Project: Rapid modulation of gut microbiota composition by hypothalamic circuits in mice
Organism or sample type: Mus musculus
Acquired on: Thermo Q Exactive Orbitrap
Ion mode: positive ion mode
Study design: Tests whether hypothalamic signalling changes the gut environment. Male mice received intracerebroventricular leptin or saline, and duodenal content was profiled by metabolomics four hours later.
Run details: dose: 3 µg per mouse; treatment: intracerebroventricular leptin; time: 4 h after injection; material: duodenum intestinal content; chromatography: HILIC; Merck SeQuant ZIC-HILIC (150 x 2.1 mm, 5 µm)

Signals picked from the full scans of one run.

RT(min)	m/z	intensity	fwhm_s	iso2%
4.89	117.074	7.8e4	241	-
4.89	203.178	7.6e4	13	-
4.89	484.276	7.5e4	26	-
4.89	219.080	5.9e4	23	-
4.89	575.371	5.4e4	13	-
4.89	503.245	5.2e4	13	-
4.89	318.300	4.9e4	23	-
4.89	431.250	4.6e4	42	-
4.95	206.084	1.5e6	20	4
4.95	138.091	4.7e5	30	-
4.95	274.139	2.5e5	20	-
4.95	333.217	2.2e5	26	-
4.95	334.237	2.1e5	16	-
4.95	405.197	1.6e5	20	-
4.95	444.244	1.6e5	20	-
4.95	423.259	7.5e4	16	-
4.95	224.107	7.5e4	16	-
4.95	458.261	7.1e4	42	-
4.95	429.234	6.9e4	13	-
4.95	148.037	6.4e4	16	-
4.95	132.077	6.0e4	23	-
4.95	380.181	5.6e4	16	-
4.95	158.081	5.2e4	26	-
4.95	81.048	4.6e4	20	-
5.00	166.123	5.4e5	16	-
5.00	512.467	4.2e5	13	-
5.00	208.064	1.5e5	16	-
5.00	243.170	1.2e5	20	-
5.00	610.355	1.2e5	16	-
5.00	470.297	7.5e4	13	-
5.00	401.202	6.1e4	23	-
5.00	391.197	5.7e4	33	-
5.00	132.011	5.0e4	13	-
5.06	484.436	4.7e5	13	-
5.06	286.310	4.5e5	23	-
5.06	146.154	4.2e5	23	-
5.06	456.245	2.5e5	20	-
5.06	190.107	1.4e5	20	-
5.11	472.342	1.0e6	13	-
5.11	245.077	8.8e5	13	-
5.11	113.035	6.1e5	13	-
5.11	514.283	4.4e5	33	-
5.11	83.040	2.6e5	55	-
5.11	258.145	2.4e5	46	-
5.11	541.196	2.3e5	16	-
5.11	777.394	2.0e5	13	-
5.11	347.138	2.0e5	13	-
5.11	293.113	1.9e5	16	-
5.11	83.081	1.8e5	36	-
5.11	558.222	1.3e5	13	-
5.11	364.117	9.8e4	13	-
5.11	185.107	9.7e4	16	-
5.11	144.102	8.7e4	36	-
5.11	149.042	8.4e4	23	-
5.11	486.291	7.3e4	36	-
5.11	156.102	6.3e4	33	-
5.17	446.326	1.9e6	13	-
5.17	450.358	1.9e6	13	-
5.17	342.263	1.6e6	13	-
5.17	154.044	1.3e6	13	-
5.17	414.321	9.7e5	10	-
5.17	442.389	8.4e5	10	-
5.17	150.128	8.1e5	20	-
5.17	139.061	3.8e5	16	-
5.17	154.038	3.2e5	13	-
5.17	440.373	2.9e5	20	-
5.17	668.331	2.5e5	13	-
5.17	110.035	2.1e5	13	-
5.17	257.113	1.9e5	16	-
5.17	277.154	1.6e5	20	-
5.17	417.234	1.0e5	23	-
5.17	284.295	8.5e4	20	-
5.17	359.192	5.7e4	72	-
5.17	189.069	5.7e4	13	-
5.22	414.357	1.8e6	13	-
5.22	412.341	6.3e5	16	-
5.22	685.358	4.4e5	16	-
5.22	196.170	3.4e5	20	-
5.22	92.002	1.1e5	33	-
5.22	210.124	9.3e4	20	-
5.22	174.149	8.1e4	13	-
5.22	131.081	5.3e4	26	-
5.22	164.107	4.5e4	16	-
5.28	410.290	1.1e6	13	-
5.28	85.027	9.8e5	16	-
5.28	420.310	4.5e5	13	-
5.28	85.026	4.0e5	16	-
5.28	434.203	3.6e5	23	-
5.28	384.311	3.3e5	16	-
5.28	175.071	1.9e5	23	-
5.28	412.307	1.7e5	13	-
5.28	60.079	1.1e5	13	-
5.33	392.279	1.1e6	10	-
5.33	102.091	8.6e5	166	-
5.33	85.028	7.6e5	10	-
5.33	124.112	2.6e5	19	-
5.33	105.042	1.7e5	143	-
5.33	663.334	1.4e5	33	-
5.33	69.069	1.3e5	16	-
5.33	130.109	1.2e5	88	-
5.33	69.068	8.4e4	16	-
5.33	106.053	8.4e4	196	-
5.33	148.112	7.7e4	23	-
5.33	182.081	5.1e4	72	-
5.39	356.279	1.6e6	10	-
5.39	358.295	1.5e6	13	-
5.39	180.102	1.5e6	13	-
5.39	74.096	1.0e6	29	-
5.39	470.347	9.1e5	10	-
5.39	390.321	2.5e5	16	-
5.39	158.117	2.0e5	16	-
5.39	181.133	1.4e5	19	-
5.39	380.279	1.2e5	20	-
5.39	236.164	1.1e5	23	-
5.39	604.275	8.5e4	13	-
5.39	137.107	8.4e4	29	-
5.44	366.264	9.7e5	13	-
5.44	200.164	7.2e5	26	-
5.44	240.196	2.4e5	13	-
5.44	358.270	1.0e5	16	-
5.44	162.149	5.1e4	16	-
5.44	86.071	5.0e4	68	-
5.44	286.148	5.0e4	13	-
5.49	382.258	1.8e6	13	-
5.49	130.086	1.4e6	39	-
5.49	90.055	1.1e6	23	-
5.49	438.321	8.9e5	13	-
5.49	104.071	5.5e5	23	-
5.49	357.213	4.9e5	26	-
5.49	102.128	3.5e5	16	-
5.49	330.263	3.2e5	10	-
5.49	866.626	2.2e5	20	-
5.49	570.324	2.1e5	16	-
5.49	470.260	2.1e5	16	-
5.49	301.212	2.0e5	19	-
5.49	229.154	1.9e5	42	-
5.49	159.124	1.1e5	29	-
5.49	359.171	9.2e4	16	-
5.49	125.107	6.3e4	26	-
5.49	207.088	6.1e4	29	-
5.49	178.122	5.8e4	26	-
5.49	163.123	5.5e4	13	-
5.49	375.188	4.9e4	16	-
5.49	442.265	4.9e4	26	-
5.49	329.181	4.7e4	13	-
5.55	414.285	9.8e5	13	-
5.55	245.186	7.3e5	13	-
5.55	340.248	6.2e5	13	-
5.55	114.091	5.9e5	46	-
5.55	328.248	5.3e5	13	-
5.55	72.081	5.3e5	49	-
5.55	416.301	3.8e5	13	-
5.55	440.337	3.4e5	23	-
5.55	154.123	2.5e5	13	-
5.55	142.086	1.9e5	16	-
5.55	371.228	1.9e5	19	-
5.55	436.305	1.8e5	13	-
5.55	838.594	1.1e5	19	-
5.55	462.266	9.6e4	42	-
5.55	208.170	8.1e4	13	-
5.55	442.352	6.7e4	19	-
5.55	319.138	6.2e4	16	-
5.55	228.196	4.8e4	62	-
5.55	95.057	4.5e4	26	-
5.55	111.092	4.3e4	95	-
5.60	412.305	9.5e5	13	-
5.60	398.290	4.1e5	13	-
5.60	472.276	3.9e5	16	-
5.60	214.180	1.2e5	13	-
5.60	147.115	1.0e5	13	-
5.60	162.103	6.8e4	16	-
5.66	410.290	4.0e5	16	-
5.66	150.091	2.7e5	13	-
5.66	312.216	2.2e5	16	-
5.66	300.216	2.1e5	13	-
5.66	533.358	2.0e5	39	-
5.66	333.122	1.7e5	19	-
5.66	402.321	1.0e5	19	-
5.66	123.092	1.0e5	16	-
5.66	515.351	7.8e4	16	-
5.66	429.234	5.4e4	13	-
5.71	384.274	1.8e6	16	-
5.71	498.324	1.2e6	19	-
5.71	386.290	1.0e6	16	-
5.71	458.347	3.8e5	13	-
5.71	536.324	2.1e5	39	-
5.71	302.232	1.8e5	13	-
5.71	370.258	1.6e5	10	-
5.71	271.092	1.3e5	13	-
5.71	387.223	1.1e5	32	-
5.71	152.071	9.5e4	13	-
5.71	139.112	9.4e4	13	-
5.71	460.219	9.3e4	13	-
5.71	298.176	8.3e4	13	-
5.71	840.610	7.4e4	16	-
5.71	336.122	7.2e4	23	-
5.71	196.133	5.9e4	16	-
5.71	513.304	5.3e4	26	-
5.76	102.128	2.1e6	10	-
5.76	84.081	1.8e6	78	-
